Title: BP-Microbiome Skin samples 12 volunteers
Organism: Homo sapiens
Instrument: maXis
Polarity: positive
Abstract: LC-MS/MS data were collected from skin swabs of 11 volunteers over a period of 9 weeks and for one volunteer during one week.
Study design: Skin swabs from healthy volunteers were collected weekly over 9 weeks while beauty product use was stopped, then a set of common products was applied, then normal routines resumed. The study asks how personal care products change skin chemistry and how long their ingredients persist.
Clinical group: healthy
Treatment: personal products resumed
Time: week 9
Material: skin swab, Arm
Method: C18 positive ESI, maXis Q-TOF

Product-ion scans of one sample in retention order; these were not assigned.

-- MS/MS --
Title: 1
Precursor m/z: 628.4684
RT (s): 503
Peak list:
peak 101.0628 / 999
peak 102.0635 / 396
peak 133.0874 / 429
peak 159.1008 / 442
peak 236.1418 / 389
peak 260.1536 / 389
peak 290.8275 / 469
peak 385.2635 / 402
peak 448.4160 / 429
peak 626.4774 / 543

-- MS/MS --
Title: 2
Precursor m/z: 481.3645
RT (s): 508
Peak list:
peak 95.0935 / 168
peak 107.0518 / 150
peak 113.1293 / 148
peak 123.1220 / 175
peak 135.0766 / 163
peak 175.1300 / 150
peak 185.0045 / 153
peak 302.1889 / 155
peak 479.3607 / 210
peak 481.3680 / 999

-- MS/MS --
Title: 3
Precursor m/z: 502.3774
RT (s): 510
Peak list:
peak 115.1125 / 999
peak 117.0404 / 408
peak 117.0927 / 867
peak 135.1015 / 385
peak 166.0612 / 321
peak 174.1206 / 408
peak 175.1289 / 511
peak 243.1122 / 339
peak 465.3363 / 316
peak 499.3846 / 339

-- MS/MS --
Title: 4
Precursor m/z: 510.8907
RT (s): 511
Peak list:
peak 81.0327 / 171
peak 115.1111 / 999
peak 117.0897 / 734
peak 173.1534 / 918
peak 174.1529 / 201
peak 175.1309 / 584
peak 185.1358 / 179
peak 231.1965 / 427
peak 233.1721 / 424
peak 291.2150 / 154

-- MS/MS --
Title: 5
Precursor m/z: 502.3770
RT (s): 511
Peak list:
peak 115.1113 / 663
peak 117.0902 / 999
peak 118.0927 / 303
peak 173.1539 / 344
peak 174.1444 / 373
peak 175.1335 / 464
peak 221.2446 / 307
peak 499.3890 / 415
peak 499.4412 / 311
peak 500.4062 / 535

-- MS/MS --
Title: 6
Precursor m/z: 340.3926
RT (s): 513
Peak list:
peak 99.0831 / 60
peak 136.1134 / 70
peak 216.9135 / 67
peak 228.8942 / 60
peak 237.1847 / 60
peak 257.2758 / 96
peak 273.0847 / 70
peak 338.1428 / 108
peak 338.2671 / 101
peak 340.3931 / 999

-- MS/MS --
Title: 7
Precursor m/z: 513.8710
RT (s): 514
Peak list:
peak 81.0303 / 301
peak 115.1107 / 999
peak 116.1124 / 173
peak 117.0894 / 717
peak 173.1521 / 805
peak 175.1313 / 547
peak 185.1350 / 347
peak 231.1969 / 194
peak 243.1779 / 188
peak 249.1993 / 201

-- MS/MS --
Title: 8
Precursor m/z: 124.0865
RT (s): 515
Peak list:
peak 79.3487 / 435
peak 124.0889 / 999

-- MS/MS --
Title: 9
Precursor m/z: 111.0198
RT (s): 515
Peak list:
peak 97.0065 / 932
peak 98.0037 / 742
peak 106.0133 / 999
peak 107.0104 / 837
peak 109.0219 / 797
peak 111.0224 / 837

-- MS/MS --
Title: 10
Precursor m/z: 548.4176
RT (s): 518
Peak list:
peak 101.1177 / 629
peak 115.1108 / 999
peak 173.1507 / 768
peak 185.1306 / 482
peak 214.1438 / 468
peak 261.2091 / 461
peak 289.2451 / 461
peak 298.7379 / 482
peak 330.7301 / 475
peak 542.8902 / 601

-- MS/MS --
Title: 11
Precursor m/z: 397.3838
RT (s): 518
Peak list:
peak 81.0668 / 472
peak 97.0985 / 582
peak 161.1207 / 433
peak 171.1276 / 440
peak 172.1094 / 448
peak 181.9478 / 496
peak 236.9885 / 684
peak 392.8152 / 448
peak 395.3527 / 511
peak 397.3843 / 999

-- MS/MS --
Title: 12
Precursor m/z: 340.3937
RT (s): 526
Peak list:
peak 90.9749 / 140
peak 157.0192 / 122
peak 170.1723 / 110
peak 200.0145 / 106
peak 206.8875 / 129
peak 216.1416 / 151
peak 296.2980 / 147
peak 311.0580 / 122
peak 312.8944 / 110
peak 340.3922 / 999

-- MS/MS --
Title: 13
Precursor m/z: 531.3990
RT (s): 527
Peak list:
peak 115.0786 / 323
peak 115.1118 / 741
peak 117.0906 / 676
peak 123.0404 / 328
peak 137.1337 / 379
peak 173.1513 / 999
peak 176.1601 / 348
peak 184.8855 / 449
peak 233.1701 / 535
peak 529.4473 / 373

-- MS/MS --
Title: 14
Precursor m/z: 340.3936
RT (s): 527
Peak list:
peak 125.0308 / 85
peak 132.9823 / 95
peak 148.9380 / 73
peak 165.0866 / 84
peak 269.1279 / 62
peak 272.8126 / 68
peak 321.8293 / 61
peak 330.7996 / 106
peak 338.3372 / 65
peak 340.3897 / 999

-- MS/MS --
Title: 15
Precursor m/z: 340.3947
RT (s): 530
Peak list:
peak 97.1025 / 161
peak 132.9867 / 146
peak 163.0748 / 152
peak 183.8138 / 132
peak 207.1993 / 141
peak 209.1985 / 138
peak 271.1764 / 164
peak 294.7771 / 138
peak 325.3156 / 208
peak 340.3931 / 999

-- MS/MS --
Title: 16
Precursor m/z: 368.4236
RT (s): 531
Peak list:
peak 101.0579 / 49
peak 170.9043 / 41
peak 173.0106 / 42
peak 184.8881 / 56
peak 231.1013 / 50
peak 251.9977 / 55
peak 313.1722 / 42
peak 327.9455 / 39
peak 366.4031 / 105
peak 368.4241 / 999

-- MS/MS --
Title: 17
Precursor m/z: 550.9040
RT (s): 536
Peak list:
peak 83.0623 / 478
peak 115.1114 / 999
peak 117.0923 / 412
peak 176.1443 / 424
peak 212.1795 / 466
peak 249.2066 / 636
peak 261.2262 / 515
peak 280.2702 / 424
peak 505.3254 / 515
peak 550.8978 / 502

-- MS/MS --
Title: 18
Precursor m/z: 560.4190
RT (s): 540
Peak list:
peak 108.0825 / 286
peak 117.0893 / 609
peak 135.1122 / 336
peak 145.8750 / 373
peak 173.1530 / 999
peak 175.1285 / 663
peak 181.1203 / 265
peak 203.1698 / 311
peak 233.1713 / 410
peak 558.5875 / 294

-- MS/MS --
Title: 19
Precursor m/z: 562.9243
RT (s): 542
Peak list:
peak 87.0588 / 195
peak 115.1125 / 999
peak 173.1176 / 276
peak 173.1523 / 563
peak 174.1545 / 322
peak 269.7216 / 200
peak 299.7361 / 198
peak 330.2372 / 193
peak 561.3794 / 251
peak 561.4163 / 249

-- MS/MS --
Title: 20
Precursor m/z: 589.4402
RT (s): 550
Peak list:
peak 115.1103 / 781
peak 117.0906 / 999
peak 118.0946 / 512
peak 173.1505 / 761
peak 174.1537 / 297
peak 175.1290 / 869
peak 233.1708 / 529
peak 243.1846 / 275
peak 291.2214 / 294
peak 587.4175 / 263

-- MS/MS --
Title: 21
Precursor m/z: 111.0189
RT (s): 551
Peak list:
peak 90.5071 / 623
peak 99.4457 / 248
peak 100.5071 / 85
peak 108.5152 / 657
peak 109.5132 / 999

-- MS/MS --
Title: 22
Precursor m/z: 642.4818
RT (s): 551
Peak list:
peak 108.0887 / 233
peak 173.1540 / 370
peak 266.8366 / 186
peak 405.3207 / 215
peak 611.4161 / 999
peak 611.9257 / 274
peak 612.4111 / 313
peak 612.4581 / 223
peak 640.4258 / 199
peak 642.4808 / 238

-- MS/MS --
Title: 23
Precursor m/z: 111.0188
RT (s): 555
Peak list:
peak 88.0015 / 184
peak 97.0101 / 430
peak 98.0054 / 530
peak 100.0115 / 538
peak 101.0056 / 530
peak 107.0122 / 999
peak 109.0266 / 438
peak 111.0221 / 484

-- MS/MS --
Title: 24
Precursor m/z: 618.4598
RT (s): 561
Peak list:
peak 115.1095 / 293
peak 117.0914 / 999
peak 164.9307 / 218
peak 173.1525 / 908
peak 175.1319 / 384
peak 233.1707 / 321
peak 291.2183 / 319
peak 559.3988 / 233
peak 615.9100 / 268
peak 616.9268 / 228

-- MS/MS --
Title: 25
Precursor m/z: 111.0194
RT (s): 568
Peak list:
peak 92.9423 / 250
peak 111.0184 / 999

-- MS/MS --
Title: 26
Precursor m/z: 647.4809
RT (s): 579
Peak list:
peak 115.1110 / 994
peak 173.1534 / 740
peak 174.1417 / 306
peak 175.1282 / 631
peak 216.9192 / 316
peak 233.1742 / 999
peak 254.0462 / 330
peak 290.2343 / 372
peak 349.2724 / 744
peak 627.7268 / 344

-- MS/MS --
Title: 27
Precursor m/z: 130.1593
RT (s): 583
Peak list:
peak 92.0877 / 129
peak 98.9548 / 47
peak 111.0206 / 206
peak 115.9590 / 91
peak 120.0272 / 160
peak 130.1573 / 999

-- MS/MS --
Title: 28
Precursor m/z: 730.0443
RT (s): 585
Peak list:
peak 115.1135 / 999
peak 117.0927 / 760
peak 173.1534 / 711
peak 226.9508 / 675
peak 308.2142 / 612
peak 330.2321 / 521
peak 697.4660 / 549
peak 698.9702 / 929
peak 727.0664 / 514
peak 727.5334 / 556

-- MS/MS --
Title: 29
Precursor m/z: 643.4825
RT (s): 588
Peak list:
peak 117.0902 / 589
peak 173.1535 / 920
peak 214.1583 / 481
peak 269.7163 / 999
peak 291.2210 / 453
peak 295.1592 / 503
peak 299.7293 / 489
peak 460.7966 / 481
peak 469.3363 / 467
peak 643.4913 / 848

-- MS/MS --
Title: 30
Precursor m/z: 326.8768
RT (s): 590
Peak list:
peak 90.9747 / 999
peak 123.9417 / 285
peak 126.0665 / 339
peak 158.9596 / 244
peak 160.9722 / 289
peak 194.8583 / 235
peak 257.1201 / 271
peak 286.3130 / 235
peak 311.1914 / 276
peak 325.2800 / 312

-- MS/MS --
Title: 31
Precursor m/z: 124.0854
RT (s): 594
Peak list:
peak 91.0375 / 24
peak 95.0817 / 72
peak 124.0868 / 999

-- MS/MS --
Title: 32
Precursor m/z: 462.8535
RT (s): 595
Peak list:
peak 90.9768 / 299
peak 158.9619 / 516
peak 184.8907 / 293
peak 226.9483 / 999
peak 226.9711 / 271
peak 258.7161 / 304
peak 268.2380 / 331
peak 268.8048 / 315
peak 282.8184 / 288
peak 417.8611 / 353

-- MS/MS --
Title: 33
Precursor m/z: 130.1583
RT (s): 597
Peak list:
peak 106.0195 / 122
peak 111.0209 / 407
peak 112.9283 / 41
peak 120.0291 / 122
peak 126.9675 / 64
peak 130.1572 / 999

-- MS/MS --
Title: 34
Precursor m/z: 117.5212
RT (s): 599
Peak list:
peak 82.0111 / 333
peak 99.9485 / 558
peak 100.0247 / 558
peak 100.0731 / 516
peak 104.8519 / 549
peak 106.0195 / 591
peak 107.0043 / 416
peak 111.1021 / 524
peak 113.9616 / 308
peak 115.9590 / 999

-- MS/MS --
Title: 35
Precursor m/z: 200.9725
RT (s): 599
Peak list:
peak 137.9659 / 292
peak 141.0087 / 194
peak 155.9732 / 323
peak 159.9426 / 213
peak 159.9678 / 213
peak 177.9563 / 264
peak 177.9799 / 309
peak 182.9587 / 185
peak 187.7726 / 236
peak 200.9727 / 999

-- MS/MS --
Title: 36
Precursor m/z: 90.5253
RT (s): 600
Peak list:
peak 78.0017 / 62
peak 79.0165 / 472
peak 80.0143 / 64
peak 87.0020 / 117
peak 87.8807 / 53
peak 87.9105 / 62
peak 88.0216 / 999
peak 88.0429 / 64
peak 88.0839 / 50
peak 89.0249 / 72

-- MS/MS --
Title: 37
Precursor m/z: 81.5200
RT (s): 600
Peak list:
peak 79.0173 / 999
peak 79.5136 / 377
